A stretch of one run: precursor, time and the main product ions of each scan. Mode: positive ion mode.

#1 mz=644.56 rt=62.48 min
95.086,49
97.101,72
109.101,100
111.116,80
113.130,47
123.117,72
133.101,56
135.117,56
138.090,51
353.234,59
465.474,58
514.950,51
533.588,71
555.852,58

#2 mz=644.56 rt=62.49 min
361.232,12
362.294,5
378.451,4
387.343,6
434.482,7
476.496,6
532.368,4
584.603,6
586.574,9
587.764,4
588.623,9
614.736,5
626.682,100
627.697,47

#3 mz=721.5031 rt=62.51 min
95.085,3
97.100,2
109.101,2
123.116,3
124.999,1
184.072,100
185.076,10
364.362,1
365.338,2
371.039,1
435.468,1
465.497,1
582.286,1
641.261,1

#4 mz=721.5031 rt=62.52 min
184.065,65
336.017,19
351.434,24
580.595,24
660.725,10
661.620,11
663.647,18
665.629,23
676.680,11
685.800,11
686.758,34
702.755,38
703.723,100
704.597,68

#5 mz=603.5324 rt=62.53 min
93.069,26
95.085,100
97.101,55
107.085,28
109.101,74
111.116,23
121.101,64
123.116,32
135.116,61
149.132,30
264.268,28
265.258,24
265.267,24
603.528,24

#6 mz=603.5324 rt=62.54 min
135.149,9
236.275,14
247.242,20
265.294,100
287.271,13
321.288,25
339.335,25
363.328,8
529.542,28
545.633,9
547.631,12
573.660,8
584.664,47
585.624,96

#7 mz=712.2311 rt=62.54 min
109.100,7
233.116,5
342.372,14
352.394,6
370.404,12
439.340,11
543.359,11
544.354,6
581.409,8
582.413,5
599.420,100
600.423,53
655.482,54
656.485,35

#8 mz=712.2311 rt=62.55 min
370.455,6
425.457,8
439.512,32
453.476,5
551.639,11
565.732,16
599.585,8
600.640,5
655.578,100
656.564,61
676.896,9
693.705,21
694.762,24
695.798,5

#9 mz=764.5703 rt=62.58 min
184.041,24
255.237,14
256.319,10
465.372,15
467.461,44
491.419,100
575.528,46
579.624,66
603.686,7
677.713,7
729.756,13
745.825,10
746.764,18
747.805,26

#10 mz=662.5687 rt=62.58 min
203.214,2
269.214,5
284.193,3
287.275,12
341.356,91
361.364,11
434.491,1
551.484,2
606.595,2
607.467,21
627.088,2
627.712,18
644.692,14
645.608,100

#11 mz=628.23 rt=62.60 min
221.130,16
222.091,12
223.091,25
269.226,10
296.104,10
297.077,28
299.056,10
341.322,51
342.323,11
371.124,24
372.146,12
373.141,20
609.626,15
611.106,100

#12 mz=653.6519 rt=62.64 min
297.283,4
311.303,4
313.347,2
341.339,3
541.393,6
561.686,4
579.668,3
595.672,6
597.498,100
598.517,3
617.745,3
625.659,3
635.675,35
636.698,13

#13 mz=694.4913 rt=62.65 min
121.100,20
145.132,22
228.844,21
255.154,31
295.992,24
309.278,100
311.294,53
323.329,88
356.388,93
457.429,20
620.666,58
634.674,65
658.639,20
670.294,23

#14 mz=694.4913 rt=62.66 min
309.320,14
323.293,17
356.393,11
620.722,8
631.583,11
634.740,27
636.645,12
638.617,16
639.563,11
659.655,24
662.604,10
675.943,24
676.757,100
677.661,60

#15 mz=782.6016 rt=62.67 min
294.287,3
364.213,8
390.336,3
392.292,100
393.270,2
419.341,4
420.307,2
470.174,1
514.332,1
641.567,9
723.554,1
763.954,1
764.639,18

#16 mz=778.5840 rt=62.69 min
365.386,29
390.297,29
392.359,44
479.496,23
593.662,19
637.701,28
653.711,49
654.699,93
717.787,19
735.671,25
743.785,88
759.765,29
760.832,100
761.674,60

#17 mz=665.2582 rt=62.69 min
309.277,14
311.293,14
402.226,18
440.204,26
441.206,21
457.283,10
458.287,22
495.268,10
496.267,47
497.270,72
552.329,47
553.332,54
608.392,100
609.395,53

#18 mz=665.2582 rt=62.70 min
310.308,1
381.375,7
402.265,1
551.470,1
552.444,7
553.472,12
607.537,5
608.514,55
609.454,100
630.649,2
637.674,1
646.666,5
647.677,8
648.639,3

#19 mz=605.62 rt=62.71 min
137.101,3
151.154,7
193.179,7
265.270,11
266.252,10
267.245,4
531.655,4
549.540,4
559.586,3
569.732,7
586.700,4
587.613,34
588.618,5
605.614,100

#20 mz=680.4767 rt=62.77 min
567.504,5
568.492,8
617.745,3
619.915,7
620.868,8
621.743,1
622.868,8
623.515,26
624.492,100
645.687,8
648.654,2
661.706,4
662.710,27
663.672,22

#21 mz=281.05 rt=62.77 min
265.018,1
281.050,100

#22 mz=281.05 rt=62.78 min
97.120,3
149.060,7
150.154,9
151.073,12
180.152,6
181.229,4
189.222,4
205.145,13
206.110,37
207.081,100
235.246,5
245.292,13
263.249,38
264.832,5

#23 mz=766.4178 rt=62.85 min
184.123,30
340.322,45
467.427,16
482.498,17
521.547,16
581.799,21
586.705,20
625.605,21
709.448,51
710.612,44
731.717,21
747.764,49
748.735,100
749.572,63

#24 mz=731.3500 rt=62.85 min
99.096,2
127.884,2
218.069,3
259.098,2
347.686,2
390.193,2
446.423,2
525.857,2
534.873,3
632.809,3
666.151,3
672.925,2
712.443,2
731.353,100

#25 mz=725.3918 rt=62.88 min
333.352,25
340.014,22
349.866,1
351.350,100
706.738,4
708.309,57

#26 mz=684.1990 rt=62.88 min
149.044,26
207.031,11
221.083,43
225.042,23
239.094,13
266.998,10
281.050,19
285.008,16
299.060,11
341.016,100
355.068,65
359.027,64
400.982,16
429.086,37

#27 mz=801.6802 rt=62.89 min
184.095,100
475.317,2
659.691,3
660.707,27
741.844,1
782.939,2
783.803,22

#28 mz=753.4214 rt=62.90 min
361.276,14
364.413,13
379.390,12
384.306,11
392.336,34
393.397,23
479.248,10
612.625,34
692.640,11
696.576,78
697.611,48
734.791,68
735.675,100
736.435,54

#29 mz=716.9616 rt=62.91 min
643.723,7
656.956,13
657.789,17
658.668,9
659.754,7
660.655,10
661.692,24
670.720,7
671.836,6
672.868,6
680.930,8
681.773,9
698.745,100
699.785,82

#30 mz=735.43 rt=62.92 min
184.065,24
184.990,2
255.149,2
265.290,2
322.016,82
361.358,36
379.384,98
380.044,2
675.828,2
679.630,2
715.950,3
716.895,12
718.294,100
719.075,2

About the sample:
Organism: Homo sapiens
MS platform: LTQ Orbitrap Velos
Preparation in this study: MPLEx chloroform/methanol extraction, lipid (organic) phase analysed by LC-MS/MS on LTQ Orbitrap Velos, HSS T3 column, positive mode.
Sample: extract: MPLEx chloroform phase (lipids); material: primary human microvascular endothelial cells; method: lipidomics, positive mode, HSS T3 column, LTQ Orbitrap Velos; treatment: icMERS-CoV infection; time: 48 h
Data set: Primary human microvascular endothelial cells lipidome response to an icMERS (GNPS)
